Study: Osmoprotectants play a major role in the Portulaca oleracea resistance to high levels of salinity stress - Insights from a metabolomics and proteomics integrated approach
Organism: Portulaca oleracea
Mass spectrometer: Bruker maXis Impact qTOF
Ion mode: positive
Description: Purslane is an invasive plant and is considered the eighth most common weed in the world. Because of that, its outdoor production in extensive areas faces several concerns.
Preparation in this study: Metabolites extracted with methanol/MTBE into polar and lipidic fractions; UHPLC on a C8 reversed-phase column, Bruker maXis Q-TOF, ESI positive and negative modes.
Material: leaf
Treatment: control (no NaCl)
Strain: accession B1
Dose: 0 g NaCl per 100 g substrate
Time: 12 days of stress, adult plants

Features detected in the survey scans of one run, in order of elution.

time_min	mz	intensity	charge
5.62	271.1	1.5e3	-
5.67	102.1	1.5e3	-
5.68	225.1	1.7e3	-
5.69	252.2	1.9e3	-
5.72	195.1	1.5e3	-
5.75	303.1	1.9e3	-
5.75	145.0	1.6e3	-
5.75	222.1	1.5e3	-
5.75	229.1	1.3e3	-
5.88	195.1	2.0e3	-
5.90	222.1	2.0e3	-
5.92	119.1	2.0e3	-
5.95	105.0	1.5e3	-
5.95	151.1	1.3e3	-
5.95	163.0	2.6e3	-
5.96	141.1	2.3e3	-
5.96	287.1	1.4e3	-
6.01	87.0	1.6e3	-
6.03	103.1	2.2e3	-
6.04	87.0	1.6e3	-
6.05	127.1	1.5e3	-
6.06	180.1	2.0e3	-
6.06	458.2	1.9e3	-
6.08	208.1	1.8e3	-
6.13	458.1	1.5e3	-
6.14	102.1	1.7e3	-
6.17	326.2	1.9e3	-
6.18	458.2	1.3e3	-
6.30	527.1	2.2e3	-
6.30	181.0	1.9e3	-
6.33	105.0	1.2e3	-
6.33	119.1	1.2e3	-
6.34	195.1	2.6e3	-
6.34	182.1	2.4e3	-
6.36	220.1	2.3e3	-
6.37	385.1	2.2e3	-
6.37	501.2	1.8e3	-
6.38	225.1	1.7e3	-
6.38	102.1	1.3e3	-
6.40	676.1	1.8e3	-
6.40	371.1	1.4e3	-
6.41	654.2	2.1e3	-
6.41	644.2	2.9e3	-
6.41	675.1	1.7e3	-
6.43	163.0	2.8e3	-
6.46	337.1	1.8e3	-
6.46	377.1	2.0e3	-
6.48	330.2	2.2e3	-
6.48	119.1	1.8e3	-
6.49	656.2	1.8e3	-
6.51	371.0	1.6e3	-
6.51	172.1	1.5e3	-
6.51	251.1	2.5e3	-
6.52	203.1	1.3e3	-
6.52	299.1	2.9e3	-
6.52	163.1	2.6e3	-
6.52	245.1	2.4e3	-
6.53	119.1	1.4e3	-
6.54	340.1	2.7e3	-
6.54	156.1	2.5e3	-
6.55	370.0	2.6e3	-
6.57	147.0	1.4e3	-
6.60	206.0	2.2e3	-
6.60	373.1	1.4e3	-
6.61	87.0	1.3e3	-
6.61	337.1	1.2e3	-
6.61	390.1	1.6e3	-
6.62	395.1	2.1e3	-
6.62	225.1	1.8e3	-
6.71	87.0	1.5e3	-
6.77	225.1	1.6e3	-
6.79	474.2	2.0e3	-
6.79	345.1	2.9e3	-
6.79	221.1	1.5e3	-
6.81	87.0	1.7e3	-
6.84	181.0	2.3e3	-
6.85	360.1	2.4e3	-
6.85	365.1	1.7e3	-
6.90	146.1	1.3e3	-
6.93	163.0	2.9e3	-
6.94	119.1	1.3e3	-
6.97	375.1	2.0e3	-
6.98	433.1	1.9e3	-
6.99	147.0	2.6e3	-
6.99	345.1	2.5e3	-
6.99	339.1	2.2e3	-
6.99	346.1	1.8e3	-
6.99	225.1	1.7e3	-
6.99	119.1	1.7e3	-
7.00	105.0	1.3e3	-
7.01	181.0	2.6e3	-
7.03	324.1	2.2e3	-
7.03	368.1	1.9e3	-
7.06	241.1	2.6e3	-
7.06	223.1	1.7e3	-
7.07	844.3	1.3e3	-
7.14	195.1	2.1e3	-
7.14	815.3	1.9e3	-
7.14	491.2	1.7e3	-
7.15	223.1	2.3e3	-
7.15	119.1	1.3e3	-
7.17	195.1	2.3e3	-
7.18	177.1	2.0e3	-
7.20	119.1	1.5e3	-
7.21	379.1	2.1e3	-
7.21	96.0	1.9e3	-
7.23	225.1	2.1e3	-
7.26	119.1	1.5e3	-
7.31	222.1	1.3e3	-
7.32	420.2	2.3e3	-
7.32	177.1	1.4e3	-
7.33	119.1	1.4e3	-
7.33	304.1	1.9e3	-
7.35	463.2	1.5e3	-
7.36	208.1	2.5e3	-
7.36	181.0	2.6e3	-
7.38	425.2	1.7e3	-
7.39	193.1	2.5e3	-
7.39	191.1	2.0e3	-
7.39	96.0	2.0e3	-
7.39	403.2	1.8e3	-
7.40	96.5	1.5e3	-
7.41	355.1	2.2e3	-
7.43	327.2	2.8e3	-
7.43	105.0	1.7e3	-
7.45	344.1	2.1e3	-
7.46	406.2	1.6e3	-
7.47	411.2	2.0e3	-
7.51	225.1	1.8e3	-
7.51	706.2	1.3e3	-
7.52	721.2	2.8e3	-
7.52	211.1	2.2e3	-
7.52	305.1	2.5e3	-
7.55	427.1	1.8e3	-
7.55	105.0	1.6e3	-
7.58	474.2	2.4e3	-
7.61	682.2	2.4e3	-
7.62	379.1	1.4e3	-
7.62	374.1	1.4e3	-
7.63	119.1	1.8e3	-
7.63	427.1	1.5e3	-
7.67	175.1	2.6e3	-
7.67	990.3	1.9e3	-
7.67	212.1	1.7e3	-
7.67	410.0	1.7e3	-
7.67	735.2	1.8e3	-
7.67	504.2	1.8e3	-
7.68	180.1	2.1e3	-
7.68	388.3	1.8e3	-
7.71	96.0	1.2e3	-
7.72	153.1	1.7e3	-
7.73	189.1	1.8e3	-
7.74	404.2	2.5e3	-
7.74	207.1	2.5e3	-
7.74	442.1	1.6e3	-
7.75	291.2	1.3e3	-
7.76	828.3	1.9e3	-
7.77	181.0	2.9e3	-
7.79	163.0	1.6e3	-
7.83	404.2	1.4e3	-
7.85	119.1	1.7e3	-
7.87	425.2	1.3e3	-
7.88	387.2	2.0e3	-
7.88	207.1	2.6e3	-
7.88	409.2	1.6e3	-
7.88	285.3	1.4e3	-
7.90	229.1	1.6e3	-
7.91	641.2	2.8e3	-
7.91	487.1	2.4e3	-
7.91	325.1	2.3e3	-
7.91	658.2	2.3e3	-
7.95	504.2	2.4e3	-
7.96	237.1	2.7e3	-
7.96	667.2	1.5e3	-
7.96	434.2	2.3e3	-
7.96	96.0	1.7e3	-
7.97	96.5	1.2e3	-
7.98	844.2	2.5e3	-
8.00	191.1	1.6e3	-
8.00	409.2	1.4e3	-
8.01	209.2	2.6e3	-
8.03	427.1	1.8e3	-
8.03	189.1	1.7e3	-
8.03	411.2	2.7e3	-
8.03	406.2	2.6e3	-
8.04	97.0	1.4e3	-
8.04	105.0	1.5e3	-
8.07	534.2	1.6e3	-
8.07	1004.3	1.6e3	-
8.09	96.5	1.3e3	-
8.21	412.2	1.8e3	-
8.24	96.0	2.1e3	-
8.27	888.3	1.8e3	-
8.27	197.1	1.5e3	-
8.32	251.1	2.2e3	-
8.32	119.1	1.7e3	-
8.32	207.1	1.6e3	-
8.33	339.1	3.0e3	-
8.33	269.1	1.6e3	-
8.34	273.1	2.3e3	-
8.34	325.1	1.9e3	-
8.35	389.1	2.4e3	-
8.35	349.1	2.1e3	-
8.36	387.2	1.7e3	-
8.37	135.1	1.8e3	-
8.37	153.1	1.5e3	-
8.38	355.2	2.3e3	-
8.38	974.3	1.9e3	-
8.41	501.2	1.8e3	-
8.42	96.0	1.5e3	-
8.44	859.2	1.3e3	-
8.50	285.3	1.3e3	-
8.52	238.0	1.8e3	-
8.55	105.0	1.4e3	-
8.56	97.0	1.1e3	-
8.58	289.2	2.8e3	-
8.59	189.1	1.2e3	-
8.60	369.1	1.4e3	-
8.62	534.2	1.4e3	-
8.62	105.0	1.2e3	-
8.63	223.1	1.8e3	-
8.64	241.1	2.2e3	-
8.65	379.1	1.6e3	-
8.65	142.0	1.3e3	-
8.68	902.3	2.3e3	-
8.69	864.2	1.6e3	-
8.70	96.0	1.5e3	-
8.77	249.1	2.7e3	-
8.78	600.3	2.4e3	-
8.79	325.1	1.7e3	-
8.79	324.2	1.2e3	-
8.80	123.1	1.6e3	-
8.82	439.1	2.6e3	-
8.82	818.4	2.2e3	-
8.82	454.1	1.4e3	-
8.83	167.1	2.1e3	-
8.83	441.2	1.8e3	-
8.83	436.2	1.7e3	-
8.83	823.3	1.6e3	-
8.87	96.0	1.5e3	-
8.89	103.1	2.6e3	-
8.92	105.0	1.6e3	-
8.93	225.1	1.8e3	-
8.94	340.2	1.9e3	-
8.94	142.0	1.5e3	-
8.95	231.0	2.3e3	-
8.95	359.1	2.1e3	-
8.95	249.1	2.7e3	-
8.99	342.2	2.4e3	-
8.99	119.1	1.8e3	-
9.01	98.5	1.5e3	-
9.04	441.2	1.3e3	-
9.06	251.1	1.8e3	-
9.08	448.2	2.4e3	-
9.09	742.3	1.6e3	-
9.09	177.1	1.7e3	-
9.10	453.2	2.3e3	-
9.11	339.1	1.4e3	-
9.13	725.3	1.9e3	-
9.14	274.2	2.8e3	-
9.15	375.2	2.6e3	-
9.15	394.2	1.3e3	-
9.16	378.2	2.9e3	-
9.16	343.1	2.3e3	-
9.16	693.3	2.7e3	-
9.18	448.2	1.8e3	-
9.18	324.2	1.6e3	-
9.18	251.1	1.6e3	-
9.21	695.3	1.8e3	-
9.25	209.2	2.1e3	-
9.28	393.1	2.3e3	-
9.28	203.0	1.2e3	-
9.29	526.2	2.8e3	-
9.29	269.1	1.5e3	-
9.30	746.3	2.6e3	-
9.31	463.2	2.1e3	-
9.33	119.1	2.0e3	-
9.35	371.1	2.6e3	-
9.36	249.1	1.6e3	-
9.38	96.5	1.8e3	-
9.38	746.3	1.6e3	-
9.45	119.1	1.6e3	-
9.48	105.0	1.6e3	-
9.48	98.5	1.4e3	-
9.53	119.1	1.5e3	-
9.53	235.1	1.7e3	-
9.54	486.1	1.4e3	-
9.54	450.2	2.5e3	-
9.57	225.1	1.7e3	-
9.57	97.0	1.6e3	-
9.59	119.1	1.8e3	-
9.60	105.0	1.4e3	-
9.61	748.3	1.9e3	-
9.65	709.3	2.0e3	-
9.66	142.0	1.4e3	-
9.66	746.3	1.3e3	-
9.70	324.2	2.1e3	-
9.74	693.3	1.9e3	-
9.74	98.5	2.0e3	-
9.75	96.5	1.5e3	-
9.75	538.2	1.8e3	-
9.76	105.0	1.2e3	-
9.77	142.0	1.7e3	-
9.79	203.0	1.3e3	-
9.81	119.1	1.7e3	-
9.82	383.2	2.8e3	-
9.82	221.2	1.7e3	-
9.82	195.1	1.4e3	-
9.82	365.2	1.2e3	-
9.82	249.1	1.6e3	-
9.83	153.1	1.8e3	-
9.83	98.5	1.6e3	-
9.83	522.3	1.3e3	-
9.83	457.1	1.2e3	-
9.84	419.2	2.2e3	-
9.90	325.1	1.5e3	-
9.95	186.0	1.6e3	-
9.97	103.1	1.8e3	-
9.97	105.0	1.6e3	-
9.99	225.1	1.9e3	-
9.99	132.1	1.5e3	-
10.00	186.2	1.8e3	-
10.00	378.2	1.2e3	-
10.01	96.5	1.2e3	-
10.07	98.5	2.0e3	-
10.09	725.3	2.0e3	-
10.09	203.0	1.8e3	-
10.10	119.1	1.7e3	-
10.12	276.2	1.3e3	-
10.12	105.0	1.6e3	-
10.16	203.0	1.3e3	-
10.16	96.5	1.9e3	-
10.17	225.1	1.7e3	-
10.19	119.1	1.2e3	-
10.19	142.0	2.0e3	-
10.23	435.1	2.0e3	-
10.23	186.0	1.5e3	-
10.24	339.1	1.6e3	-
10.26	119.1	1.6e3	-
10.27	585.2	2.3e3	-
10.31	105.0	1.8e3	-
10.31	96.5	1.8e3	-
10.35	225.1	1.6e3	-
10.39	103.1	1.9e3	-
10.41	186.0	1.6e3	-
10.45	108.5	1.9e3	-
10.46	203.0	1.6e3	-
10.47	160.0	1.3e3	-
10.48	103.1	1.8e3	-
10.52	285.3	1.2e3	-
10.56	541.2	1.8e3	-
10.57	96.5	1.9e3	-
10.57	542.2	1.8e3	-
10.57	119.1	1.7e3	-
10.57	526.2	1.7e3	-
10.58	105.0	1.7e3	-
10.61	108.5	1.7e3	-
10.62	580.2	1.8e3	-
10.64	285.3	1.5e3	-
10.64	119.1	1.5e3	-
10.65	99.5	1.4e3	-
10.78	218.0	1.4e3	-
10.83	160.0	1.5e3	-
10.85	105.0	1.7e3	-
10.86	98.0	1.3e3	-
10.86	225.1	1.4e3	-
10.87	203.0	1.8e3	-
10.88	119.1	2.1e3	-
10.89	96.5	1.6e3	-
10.90	160.0	1.4e3	-
10.94	225.1	1.3e3	-
10.98	339.1	2.9e3	-
10.98	177.0	1.9e3	-
10.98	599.2	1.5e3	-
10.99	577.2	2.4e3	-
10.99	105.0	1.8e3	-
11.00	114.0	1.3e3	-
11.04	186.0	2.0e3	-
11.06	160.0	1.6e3	-
11.07	96.5	1.7e3	-
11.07	225.1	1.6e3	-
11.16	114.0	1.7e3	-
11.16	203.2	1.8e3	-
11.22	96.5	1.5e3	-
11.24	441.1	1.8e3	-
11.24	119.1	1.5e3	-
11.26	249.1	2.1e3	-
11.26	99.5	2.1e3	-
11.27	594.3	2.1e3	-
11.33	114.0	1.6e3	-
11.33	119.1	1.6e3	-
11.37	96.5	1.5e3	-
11.37	106.0	1.3e3	-
11.39	173.2	2.8e3	-
11.43	106.0	1.8e3	-
11.44	88.0	1.8e3	-
11.44	225.1	1.4e3	-
11.44	96.5	1.4e3	-
11.46	177.0	1.2e3	-
11.48	103.1	2.1e3	-
